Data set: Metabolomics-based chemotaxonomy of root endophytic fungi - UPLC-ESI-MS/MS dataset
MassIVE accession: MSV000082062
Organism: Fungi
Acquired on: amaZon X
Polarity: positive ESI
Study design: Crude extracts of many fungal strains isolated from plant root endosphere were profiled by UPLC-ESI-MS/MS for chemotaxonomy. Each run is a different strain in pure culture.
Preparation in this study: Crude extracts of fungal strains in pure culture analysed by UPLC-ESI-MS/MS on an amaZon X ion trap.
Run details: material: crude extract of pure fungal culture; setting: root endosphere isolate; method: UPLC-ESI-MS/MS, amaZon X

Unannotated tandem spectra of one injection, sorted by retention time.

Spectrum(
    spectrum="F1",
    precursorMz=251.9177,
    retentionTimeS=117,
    ms2=[(233.061,100),(219.045,97),(206.071,91),(209.084,80),(141.079,55),(205.066,48),(175.134,31),(207.077,29),(177.076,26),(232.091,23),(138.987,22),(168.072,20),(160.034,19),(164.042,19),(157.150,19),(147.153,18),(178.061,18),(192.016,16),(191.027,15),(234.024,15),(172.970,15),(169.031,15),(210.091,14),(189.120,13),(179.182,12),(145.103,12),(192.994,11),(221.975,11),(116.024,11),(176.114,10),(133.093,10),(181.122,10),(190.026,9),(187.132,9),(201.013,9),(219.986,8)]
)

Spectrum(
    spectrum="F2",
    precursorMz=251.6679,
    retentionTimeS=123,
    ms2=[(233.086,100),(205.073,97),(206.102,96),(232.075,57),(141.070,50),(209.074,50),(219.002,47),(207.066,39),(191.050,30),(175.093,30),(139.030,29),(177.142,26),(189.063,21),(164.090,19),(178.068,18),(181.033,16),(173.111,14),(219.187,12),(160.052,11),(233.958,11),(176.106,11),(220.068,11),(167.116,11),(163.117,10),(133.063,10),(169.010,10),(235.998,9),(157.069,8),(165.122,8),(174.039,8),(116.047,8),(193.007,8),(223.906,8),(223.026,8),(168.084,7),(200.954,7)]
)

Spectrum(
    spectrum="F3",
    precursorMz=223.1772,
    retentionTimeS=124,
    ms2=[(203.183,100),(181.049,82),(205.068,57),(165.066,30),(182.999,26),(147.054,24),(179.164,21),(204.135,17),(177.048,11),(145.035,10),(137.110,10),(175.136,9),(161.107,9),(119.050,7),(184.022,7),(153.078,7),(134.899,6),(111.065,6),(122.116,6),(172.931,5),(203.837,5),(178.149,4),(185.126,4),(107.058,4),(121.069,3),(173.104,3),(206.115,3),(190.828,3),(176.053,2),(117.058,2),(151.040,2)]
)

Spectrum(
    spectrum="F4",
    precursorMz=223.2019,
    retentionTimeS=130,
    ms2=[(203.182,100),(181.075,96),(205.074,57),(175.068,23),(123.102,22),(147.161,22),(183.082,22),(191.035,19),(165.089,17),(179.062,14),(161.056,13),(178.148,11),(137.046,10),(204.191,9),(177.099,8),(173.084,6),(145.061,6),(108.991,6),(105.096,5),(133.175,5),(206.149,5),(121.109,4),(203.873,4),(119.123,4),(163.206,4),(125.050,3),(138.959,3),(167.053,3),(184.923,3),(124.024,2)]
)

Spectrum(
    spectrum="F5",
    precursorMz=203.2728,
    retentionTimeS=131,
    ms2=[(147.061,100),(109.137,84),(133.088,81),(159.033,79),(131.005,58),(145.107,54),(121.009,42),(119.116,39),(182.793,34),(161.134,32),(160.013,31),(186.916,27),(177.912,27),(139.022,24),(178.964,22),(115.081,18),(121.928,18),(107.140,17),(183.904,15),(199.928,15),(149.089,13),(201.010,11),(187.162,9),(105.051,8),(162.208,6)]
)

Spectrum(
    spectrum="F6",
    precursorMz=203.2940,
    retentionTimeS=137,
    ms2=[(147.064,100),(161.081,64),(109.068,52),(145.172,51),(133.109,50),(178.851,44),(173.102,42),(184.083,33),(175.170,32),(182.989,30),(120.084,24),(157.147,23),(114.959,22),(123.149,22),(125.147,16),(105.140,15),(155.991,14),(176.115,13),(196.161,12),(193.834,10),(198.212,9),(146.020,6),(159.083,5)]
)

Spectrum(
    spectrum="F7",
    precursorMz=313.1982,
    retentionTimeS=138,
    ms2=[(257.199,100),(250.946,74),(293.102,64),(294.920,54),(295.242,53),(109.126,52),(239.068,52),(111.099,51),(285.759,47),(252.968,45),(265.146,37),(296.207,37),(253.178,36),(268.248,34),(149.034,33),(121.018,31),(103.105,30),(172.152,30),(301.897,30),(165.096,30),(284.294,30),(128.013,30),(205.972,30),(212.240,27),(213.055,27),(256.303,27),(296.889,26),(173.178,26),(210.928,25),(253.951,25),(183.991,24),(294.009,23),(125.101,21),(277.303,21),(299.053,21),(190.906,20)]
)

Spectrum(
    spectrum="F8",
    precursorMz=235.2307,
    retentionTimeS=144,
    ms2=[(159.118,100),(189.118,99),(175.105,84),(191.121,83),(203.062,69),(185.111,63),(176.097,51),(157.081,45),(193.112,39),(207.074,35),(147.098,34),(161.066,31),(217.109,29),(131.087,27),(151.066,17),(144.081,16),(205.067,14),(119.094,14),(179.099,13),(117.116,11),(133.137,11),(139.014,11),(165.076,10),(174.054,9),(135.103,8),(105.051,8),(188.025,7),(163.078,7),(123.148,6),(201.027,5),(143.118,5),(137.136,5),(142.045,4),(153.170,4),(171.037,4),(187.016,4)]
)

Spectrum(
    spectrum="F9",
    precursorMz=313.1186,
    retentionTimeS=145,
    ms2=[(294.087,100),(275.232,76),(109.101,76),(133.138,68),(237.162,67),(295.132,66),(219.192,59),(123.149,58),(292.985,54),(253.129,52),(255.148,51),(282.835,49),(277.033,46),(297.978,41),(253.923,41),(164.151,40),(170.147,40),(309.930,39),(231.147,39),(266.178,39),(276.178,39),(137.084,36),(121.084,36),(267.199,32),(257.196,30),(247.873,28),(145.003,27),(233.205,26),(171.116,26),(283.065,24),(147.084,24),(200.084,24),(135.119,23),(310.953,23),(239.990,23),(278.178,22)]
)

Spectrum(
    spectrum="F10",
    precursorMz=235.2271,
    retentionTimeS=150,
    ms2=[(191.129,100),(159.113,99),(189.116,97),(175.118,66),(203.079,61),(176.115,54),(185.065,50),(147.112,39),(157.097,36),(207.099,32),(131.045,26),(193.111,25),(217.074,21),(179.108,19),(133.146,19),(139.009,16),(165.118,14),(161.130,14),(151.101,13),(135.113,12),(119.147,10),(202.044,10),(205.112,10),(144.075,10),(189.879,9),(117.056,8),(105.118,7),(157.941,7),(141.048,6),(149.186,5),(153.098,5),(174.085,4),(167.086,4),(162.147,4),(129.038,3),(192.019,3)]
)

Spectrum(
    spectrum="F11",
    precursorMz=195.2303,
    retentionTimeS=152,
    ms2=[(175.894,100),(176.059,89),(161.116,87),(134.964,72),(175.081,72),(135.135,60),(120.959,59),(170.932,52),(148.990,52),(163.022,51),(151.085,50),(157.116,42),(164.928,39),(176.865,38),(159.145,24),(154.927,23),(138.960,14),(125.979,8),(117.136,6),(165.980,6)]
)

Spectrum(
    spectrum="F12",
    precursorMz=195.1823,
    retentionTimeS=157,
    ms2=[(175.942,100),(137.084,77),(165.115,42),(159.178,40),(135.142,39),(152.147,31),(149.084,25),(176.990,24),(184.896,20),(155.022,17),(124.958,12),(166.050,12),(117.146,11),(163.177,9),(170.831,5),(193.048,4)]
)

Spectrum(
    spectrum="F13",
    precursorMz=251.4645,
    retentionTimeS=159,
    ms2=[(219.070,100),(209.079,75),(141.077,73),(206.133,70),(233.129,61),(205.105,47),(139.031,34),(232.078,29),(206.983,26),(189.020,21),(178.050,19),(169.070,19),(191.147,18),(177.038,18),(234.017,17),(181.023,17),(157.054,13),(109.095,11),(218.150,11),(161.199,11),(222.051,11),(123.005,11),(175.152,11),(167.088,9),(193.085,8),(149.076,8),(133.071,8),(173.034,8),(167.993,8),(174.163,8),(153.047,7),(163.030,7),(147.125,7),(150.944,7),(201.108,7),(228.871,6)]
)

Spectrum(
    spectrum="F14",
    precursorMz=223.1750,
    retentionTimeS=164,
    ms2=[(203.117,100),(181.047,82),(205.095,35),(183.055,30),(165.087,19),(204.126,17),(179.169,16),(147.157,14),(137.112,9),(161.200,8),(175.088,8),(123.108,7),(145.098,7),(187.025,5),(163.073,5),(111.111,5),(178.122,5),(191.021,4),(151.074,4),(161.921,4),(176.866,4),(173.111,3),(138.052,3),(185.093,3),(183.951,3),(166.052,3),(188.097,2),(117.022,2),(182.022,2)]
)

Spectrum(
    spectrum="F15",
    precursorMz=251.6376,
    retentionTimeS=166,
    ms2=[(219.097,100),(233.095,60),(209.068,59),(139.064,41),(141.037,37),(232.110,37),(206.057,36),(205.010,32),(175.065,30),(164.013,29),(207.133,25),(177.045,25),(167.012,20),(223.119,19),(142.029,13),(178.078,13),(191.098,13),(111.086,10),(189.137,10),(163.114,10),(160.086,9),(161.055,9),(122.053,9),(195.097,9),(224.003,9),(181.059,8),(215.066,8),(208.155,8),(147.142,8),(149.164,8),(174.140,7),(204.086,7),(234.047,6),(148.022,6),(169.008,6),(157.961,6)]
)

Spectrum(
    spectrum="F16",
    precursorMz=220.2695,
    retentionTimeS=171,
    ms2=[(161.119,100),(202.086,92),(201.111,34),(159.098,16),(175.138,15),(162.928,8),(172.962,8),(178.038,8),(203.043,7),(174.022,6),(119.083,6),(185.181,6),(177.117,6),(200.131,5),(125.101,5),(131.959,5),(146.146,4),(189.959,4),(192.079,4),(123.084,4),(165.139,3),(175.927,3),(132.990,3),(135.178,3),(217.834,2),(131.000,2),(178.178,2),(184.990,2),(144.954,2),(176.832,2)]
)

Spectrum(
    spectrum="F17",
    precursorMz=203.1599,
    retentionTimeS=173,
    ms2=[(159.144,100),(178.967,98),(147.135,98),(185.055,34),(172.974,29),(179.075,27),(137.834,25),(101.028,24),(129.991,24),(184.869,22),(199.896,22),(200.959,22),(109.111,20),(158.022,19),(175.085,15),(183.053,14),(176.866,12),(133.078,11),(160.984,11),(179.803,10),(145.057,9),(184.033,9),(186.895,9),(105.084,9),(156.099,9)]
)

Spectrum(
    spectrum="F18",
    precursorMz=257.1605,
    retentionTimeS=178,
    ms2=[(184.099,100),(141.129,32),(201.183,21),(114.127,17),(142.099,15),(185.175,10),(213.143,6),(115.114,6),(240.103,4),(237.120,4),(193.089,4),(239.134,3),(183.107,3),(200.172,2)]
)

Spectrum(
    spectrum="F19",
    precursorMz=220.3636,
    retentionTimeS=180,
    ms2=[(201.172,100),(202.122,79),(161.097,45),(116.977,30),(177.095,28),(131.069,27),(149.107,25),(107.147,23),(173.012,22),(203.194,18),(105.034,18),(147.084,15),(174.178,15),(119.086,15),(189.928,12),(125.065,12),(163.116,12),(188.147,10),(175.084,9),(204.990,8),(180.911,8),(140.990,7),(183.052,7),(159.928,6),(145.112,6)]
)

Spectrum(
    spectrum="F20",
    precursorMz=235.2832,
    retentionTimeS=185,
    ms2=[(159.102,100),(191.122,91),(189.108,81),(175.089,62),(203.104,56),(185.083,46),(147.125,46),(157.104,43),(176.143,37),(207.097,32),(217.079,31),(131.110,23),(151.084,20),(193.087,19),(133.124,16),(179.082,14),(119.062,13),(139.046,13),(165.124,12),(161.106,11),(117.111,9),(144.103,9),(149.133,8),(202.138,8),(190.060,8),(177.057,7),(167.107,6),(205.108,6),(188.032,5),(135.109,5),(129.014,4),(141.043,4),(174.089,4),(107.116,3),(109.140,2),(142.069,2)]
)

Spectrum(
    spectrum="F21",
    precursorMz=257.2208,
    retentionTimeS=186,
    ms2=[(184.103,100),(213.038,47),(237.170,39),(239.112,30),(201.143,28),(141.175,24),(221.085,21),(211.093,21),(238.083,15),(144.068,14),(221.245,14),(219.014,14),(169.016,13),(214.065,13),(187.022,12),(142.060,10),(214.893,9),(195.007,9),(192.963,8),(149.084,8),(115.129,8),(157.084,8),(163.169,7),(228.897,7),(170.084,7),(210.041,6),(164.991,6),(197.959,6),(191.030,6),(233.859,6),(225.053,6),(185.081,6),(227.929,5),(179.032,5),(235.805,5),(113.022,4)]
)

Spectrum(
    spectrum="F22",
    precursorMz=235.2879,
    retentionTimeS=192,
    ms2=[(159.094,100),(191.137,79),(189.073,60),(203.063,57),(185.080,45),(175.068,44),(176.084,38),(157.089,29),(147.145,28),(207.133,28),(217.036,23),(161.106,16),(193.091,16),(131.087,13),(151.068,12),(179.098,11),(139.022,10),(165.096,8),(119.105,7),(133.148,7),(141.081,7),(189.994,6),(105.102,6),(149.046,6),(117.105,5),(202.082,5),(174.115,5),(173.026,4),(135.069,4),(129.059,4),(216.032,4),(162.003,3),(144.034,3),(142.025,3),(167.183,3),(204.977,3)]
)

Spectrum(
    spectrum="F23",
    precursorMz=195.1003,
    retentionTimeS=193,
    ms2=[(175.040,100),(177.178,82),(147.022,62),(170.983,56),(117.047,50),(117.999,39),(176.070,35),(175.900,24),(135.149,23),(175.172,22),(134.899,17),(165.146,13)]
)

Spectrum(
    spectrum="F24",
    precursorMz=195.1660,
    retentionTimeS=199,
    ms2=[(177.102,100),(185.022,86),(184.209,53),(192.772,53),(175.972,45),(123.116,40),(125.869,37),(165.207,36),(126.071,36),(151.106,35),(137.084,23),(174.959,8),(131.083,6),(135.010,2)]
)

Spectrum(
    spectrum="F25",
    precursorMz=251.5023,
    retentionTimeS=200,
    ms2=[(233.045,100),(219.050,72),(232.085,54),(209.074,51),(205.016,47),(141.039,43),(139.015,29),(234.033,21),(206.024,20),(177.103,16),(163.154,15),(147.069,14),(191.038,14),(111.127,14),(189.083,10),(190.067,10),(207.104,9),(167.025,9),(181.008,9),(112.043,8),(178.064,8),(195.082,8),(168.117,8),(161.084,8),(144.978,7),(210.120,7),(164.077,7),(115.979,7),(226.188,6),(133.102,6),(228.918,6),(187.075,6),(157.000,6),(173.105,6),(149.005,6),(131.066,5)]
)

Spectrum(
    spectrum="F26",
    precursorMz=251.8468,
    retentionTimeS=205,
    ms2=[(206.086,100),(233.042,72),(209.119,39),(205.011,37),(219.011,33),(232.022,25),(178.020,24),(141.079,23),(177.132,22),(139.037,21),(163.998,19),(234.126,16),(147.091,14),(175.094,14),(206.992,12),(110.992,11),(192.094,11),(116.104,11),(181.078,10),(224.015,9),(168.066,9),(208.005,9),(189.082,9),(157.001,9),(149.098,8),(131.089,8),(241.179,8),(221.043,8),(163.107,8),(192.935,8),(220.051,7),(191.045,7),(151.040,7),(169.996,7),(135.059,7),(176.064,6)]
)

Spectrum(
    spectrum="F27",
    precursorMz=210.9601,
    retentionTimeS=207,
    ms2=[(193.101,100),(181.134,99),(192.091,72),(183.063,48),(177.053,27),(139.119,25),(175.023,24),(123.025,24),(165.053,20),(167.185,18),(182.084,16),(190.896,14),(179.959,13),(141.085,12),(150.991,11),(151.960,10),(191.152,10),(173.070,7),(207.833,7),(121.147,5),(134.958,5),(133.055,5),(153.082,4)]
)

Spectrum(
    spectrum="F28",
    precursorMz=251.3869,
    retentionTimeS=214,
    ms2=[(233.137,100),(219.051,80),(205.053,77),(232.059,73),(209.092,73),(141.029,63),(164.043,44),(177.103,42),(175.093,38),(206.049,38),(139.050,35),(203.105,28),(189.148,25),(231.082,24),(220.999,24),(165.135,21),(135.005,20),(163.066,20),(167.043,18),(233.979,17),(206.930,16),(159.148,16),(187.141,15),(174.083,14),(173.091,13),(151.091,13),(180.989,11),(119.116,10),(149.032,10),(191.020,10),(136.016,10),(207.839,10),(157.037,10),(208.014,9),(185.122,9),(223.128,9)]
)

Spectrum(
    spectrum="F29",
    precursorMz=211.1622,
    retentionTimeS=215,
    ms2=[(183.068,100),(193.018,59),(182.115,58),(193.200,52),(192.067,45),(191.010,44),(181.035,43),(167.070,32),(195.069,23),(106.991,15),(147.115,14),(169.082,12),(123.084,11),(194.096,11),(133.053,11),(175.069,9),(163.079,9),(140.960,8),(155.115,8),(151.052,7),(121.084,6),(207.865,6),(127.051,5),(113.022,5),(149.114,4)]
)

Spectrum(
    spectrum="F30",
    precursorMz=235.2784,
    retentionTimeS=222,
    ms2=[(189.095,100),(159.111,87),(191.146,69),(203.057,68),(175.090,62),(185.102,60),(176.078,42),(157.043,38),(147.059,27),(131.100,27),(207.069,25),(193.084,21),(217.061,20),(161.119,16),(179.125,14),(151.122,13),(105.144,13),(144.121,12),(119.119,12),(141.079,11),(133.093,9),(139.070,8),(201.047,8),(150.902,7),(142.997,7),(117.092,7),(162.083,6),(188.037,6),(167.051,6),(205.074,5),(165.171,5),(158.065,4),(149.061,4),(216.041,4),(135.181,4),(173.171,3)]
)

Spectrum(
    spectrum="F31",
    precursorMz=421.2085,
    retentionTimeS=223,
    ms2=[(361.042,100),(401.169,63),(383.075,17),(402.077,16),(375.998,14),(401.845,13),(405.891,13),(344.959,11),(402.290,11),(405.087,10),(404.141,9),(356.157,9),(300.984,9),(362.106,9),(403.679,9),(362.820,9),(304.833,8),(403.242,8),(212.971,7),(403.042,7),(397.986,7),(288.070,7),(235.031,6),(403.869,6),(399.944,6),(406.103,6),(323.947,5),(302.040,5),(239.106,5),(235.223,5),(384.119,5),(359.904,5),(403.377,5),(374.023,5),(299.147,5),(378.948,5)]
)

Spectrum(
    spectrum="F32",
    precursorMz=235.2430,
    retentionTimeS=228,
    ms2=[(159.146,100),(189.072,83),(191.125,64),(203.085,60),(175.094,59),(157.104,42),(147.107,39),(185.072,39),(176.107,38),(207.076,32),(131.076,24),(193.083,21),(161.056,17),(179.097,15),(217.093,13),(151.079,12),(133.083,11),(117.118,11),(139.058,11),(119.099,11),(149.120,10),(135.098,9),(188.037,9),(144.128,8),(205.008,7),(105.098,7),(173.120,6),(165.065,5),(187.167,5),(202.050,5),(215.021,5),(145.116,4),(129.075,4),(171.107,4),(107.101,4),(158.069,3)]
)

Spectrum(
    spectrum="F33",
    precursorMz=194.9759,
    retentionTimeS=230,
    ms2=[(175.096,100),(135.129,90),(192.897,51),(118.084,49),(148.960,45),(181.959,44),(119.046,29),(132.958,27),(113.869,26),(151.147,24),(117.115,23),(141.958,12),(152.052,10),(175.958,10)]
)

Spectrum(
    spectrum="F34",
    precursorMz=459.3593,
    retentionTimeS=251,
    ms2=[(177.108,100),(133.058,64),(371.190,56),(221.078,28),(415.217,26),(327.150,19),(430.159,19),(441.170,16),(265.103,16),(439.184,14),(309.133,13),(178.056,11),(283.147,11),(440.110,11),(353.004,10),(239.063,10),(222.147,9),(429.074,8),(442.434,8),(413.902,7),(326.067,7),(421.997,7),(397.118,7),(451.158,6),(450.239,6),(428.017,6),(396.112,6),(223.078,6),(442.078,5),(310.090,5),(374.198,5),(308.786,5),(411.938,5),(423.053,5),(305.016,5),(436.534,5)]
)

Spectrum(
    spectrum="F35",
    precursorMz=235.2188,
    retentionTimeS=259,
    ms2=[(159.104,100),(189.122,68),(203.065,65),(191.104,63),(175.115,61),(185.046,41),(157.067,36),(176.125,35),(147.103,34),(193.122,33),(207.049,27),(217.098,24),(131.126,23),(161.072,20),(151.069,14),(179.092,11),(144.118,10),(119.043,9),(139.148,9),(215.082,9),(105.115,9),(205.101,8),(165.105,8),(133.109,8),(135.171,7),(145.093,6),(188.068,5),(141.016,5),(163.051,4),(173.134,4),(216.073,4),(129.072,4),(149.165,4),(177.062,3),(123.167,3),(113.153,3)]
)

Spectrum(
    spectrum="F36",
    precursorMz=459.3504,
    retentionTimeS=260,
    ms2=[(441.163,100),(396.104,67),(251.098,67),(443.146,65),(440.031,57),(223.113,49),(442.208,48),(392.161,41),(426.114,37),(449.250,37),(397.010,32),(423.091,30),(269.155,30),(410.138,28),(415.133,28),(400.034,28),(133.087,27),(447.116,26),(424.064,25),(433.220,25),(198.995,24),(451.122,24),(397.262,24),(309.304,24),(328.043,23),(348.140,22),(434.421,22),(310.149,22),(319.263,22),(430.108,20),(437.200,19),(450.054,19),(351.860,19),(221.140,19),(366.049,19),(440.873,19)]
)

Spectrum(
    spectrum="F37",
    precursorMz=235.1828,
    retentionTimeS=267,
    ms2=[(159.131,100),(189.086,94),(191.135,79),(175.127,64),(203.094,53),(185.057,41),(157.108,37),(207.104,31),(176.071,30),(147.073,30),(193.074,22),(161.110,22),(131.095,21),(217.086,18),(119.111,15),(141.063,13),(151.107,11),(215.112,11),(133.114,10),(139.036,9),(179.081,9),(144.139,8),(135.078,7),(149.151,6),(187.145,6),(105.034,6),(116.982,6),(129.052,6),(173.085,5),(174.113,5),(177.080,5),(166.971,4),(125.082,4),(202.046,4),(165.131,4),(163.074,4)]
)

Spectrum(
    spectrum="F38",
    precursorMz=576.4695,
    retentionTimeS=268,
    ms2=[(461.243,100),(326.157,77),(251.142,52),(211.121,41),(462.235,26),(183.166,20),(439.262,12),(327.178,11),(223.117,10),(433.332,8),(252.155,8),(558.280,8),(392.188,5),(184.146,5),(325.805,4),(212.152,4),(330.245,3),(463.241,3),(229.114,2),(559.241,2)]
)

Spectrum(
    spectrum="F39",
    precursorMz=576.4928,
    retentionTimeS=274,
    ms2=[(461.236,100),(326.193,66),(251.136,62),(211.120,36),(462.246,19),(183.112,19),(327.140,14),(223.105,11),(252.133,9),(558.171,8),(178.132,7),(439.236,7),(325.681,6),(212.172,5),(540.216,4),(510.591,4),(433.293,3),(557.909,3),(229.092,3),(184.052,3),(557.260,3),(392.104,3),(502.063,3),(511.549,3),(392.326,3),(175.991,3),(514.523,3),(433.524,2),(504.585,2),(224.199,2),(323.985,2),(560.772,2)]
)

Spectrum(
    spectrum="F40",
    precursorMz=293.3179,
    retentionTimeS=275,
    ms2=[(275.098,100),(276.072,15),(258.089,13),(234.078,11),(192.102,4),(259.096,3)]
)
